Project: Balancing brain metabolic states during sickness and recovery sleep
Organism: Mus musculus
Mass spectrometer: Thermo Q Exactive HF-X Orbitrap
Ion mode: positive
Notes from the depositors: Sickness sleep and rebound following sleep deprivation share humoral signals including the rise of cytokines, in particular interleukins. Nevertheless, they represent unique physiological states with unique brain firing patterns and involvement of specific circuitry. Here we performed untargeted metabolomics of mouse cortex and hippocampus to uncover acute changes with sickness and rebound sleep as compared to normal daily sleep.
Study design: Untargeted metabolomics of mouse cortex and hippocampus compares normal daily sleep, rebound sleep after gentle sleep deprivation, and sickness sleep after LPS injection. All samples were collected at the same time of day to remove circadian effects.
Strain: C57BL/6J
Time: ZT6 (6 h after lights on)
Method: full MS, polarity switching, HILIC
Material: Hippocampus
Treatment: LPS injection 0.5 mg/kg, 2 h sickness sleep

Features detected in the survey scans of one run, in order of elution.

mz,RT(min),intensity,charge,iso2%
258.1099,13.51,9.2e5,-,-
675.0040,13.51,7.9e5,-,-
348.0700,13.51,3.3e5,-,-
155.1270,13.53,3.7e6,-,-
122.0811,13.53,2.9e6,-,-
137.1034,13.53,1.1e6,-,-
176.9912,13.53,7.7e5,-,-
683.0179,13.53,2.9e5,-,-
90.0946,13.55,5.6e5,-,-
212.0695,13.55,3.6e5,-,-
193.9757,13.55,3.5e5,-,-
176.9517,13.57,9.3e5,-,-
352.8798,13.57,3.1e5,-,-
119.0855,13.57,2.7e5,-,-
194.0845,13.59,3.9e6,-,-
135.1015,13.63,2.2e6,-,-
176.9670,13.64,1.0e6,-,-
114.0662,13.66,3.7e6,-,-
98.9841,13.68,1.7e6,-,-
176.9898,13.68,9.1e5,-,-
352.9883,13.68,3.1e5,-,-
274.9591,13.70,1.2e6,-,-
768.7974,13.70,1.1e6,-,-
944.7612,13.70,4.7e5,-,-
609.8603,13.70,4.3e5,-,-
130.5895,13.70,3.0e5,-,-
592.8336,13.72,3.0e6,-,-
433.8963,13.72,2.4e6,-,-
86.0600,13.72,1.0e6,-,-
212.1194,13.72,3.5e5,-,-
122.0762,13.72,2.8e5,-,-
417.8650,13.76,1.2e6,-,-
434.8916,13.79,4.9e5,-,-
593.8282,13.79,3.6e5,-,-
176.9902,13.81,8.8e5,-,-
513.8627,13.83,2.9e6,-,-
354.9253,13.85,1.3e6,-,-
496.8359,13.85,3.4e5,-,-
689.8263,13.87,7.9e5,-,-
672.7998,13.87,6.4e5,-,-
194.0845,13.89,4.1e6,-,-
114.0662,13.89,3.4e6,-,-
135.1015,13.89,2.4e6,-,-
848.7638,13.89,8.6e5,-,-
122.0811,13.91,2.8e6,-,-
160.0757,13.91,1.8e6,1,-
352.8809,13.91,3.0e5,-,-
176.9667,13.92,9.9e5,-,-
176.9675,13.92,9.5e5,-,-
176.9518,13.92,9.3e5,-,-
177.1021,13.92,4.8e5,-,-
212.0898,13.92,4.4e5,-,-
212.0895,13.92,4.2e5,-,-
212.0700,13.92,3.9e5,-,-
193.9759,13.92,3.5e5,-,-
193.9924,13.92,3.4e5,-,-
158.0924,13.94,2.6e5,-,-
95.9966,13.96,2.6e5,-,-
184.1239,13.98,1.1e6,-,-
176.1161,13.98,3.8e5,-,-
130.0975,13.98,2.7e5,-,-
184.1302,14.00,4.7e5,-,-
176.9781,14.00,3.6e5,-,-
175.1225,14.00,2.6e5,-,-
98.9841,14.02,1.5e6,-,-
212.1192,14.02,3.5e5,-,-
352.9867,14.02,3.2e5,-,-
123.0552,14.04,4.7e5,-,-
194.0847,14.07,3.6e6,-,-
132.1019,14.07,2.3e6,-,-
176.9667,14.09,7.2e5,-,-
95.9965,14.09,2.5e5,-,-
199.9871,14.11,2.0e6,-,-
176.9512,14.13,6.1e5,-,-
135.1015,14.15,2.2e6,-,-
176.9897,14.15,8.3e5,-,-
352.9872,14.17,3.3e5,-,-
114.0662,14.22,3.2e6,-,-
122.0811,14.22,2.9e6,-,-
171.1128,14.22,2.8e6,-,-
124.0869,14.22,1.7e6,-,-
212.0701,14.22,3.9e5,-,-
352.9223,14.24,4.9e5,-,-
212.0896,14.24,4.4e5,-,-
352.8813,14.24,3.3e5,-,-
193.9928,14.26,3.9e5,-,-
176.9532,14.32,6.1e5,-,-
193.9928,14.32,3.2e5,-,-
95.9966,14.32,2.6e5,-,-
536.8843,14.34,6.5e5,-,-
212.0702,14.36,3.6e5,-,-
104.0705,14.37,5.1e6,-,-
135.1015,14.37,2.3e6,-,-
132.1019,14.37,2.3e6,-,-
122.0811,14.39,2.8e6,-,-
212.0983,14.41,9.8e5,-,-
176.9897,14.41,8.6e5,-,-
212.1193,14.41,3.7e5,-,-
352.9874,14.41,3.5e5,-,-
728.8064,14.43,9.5e5,-,-
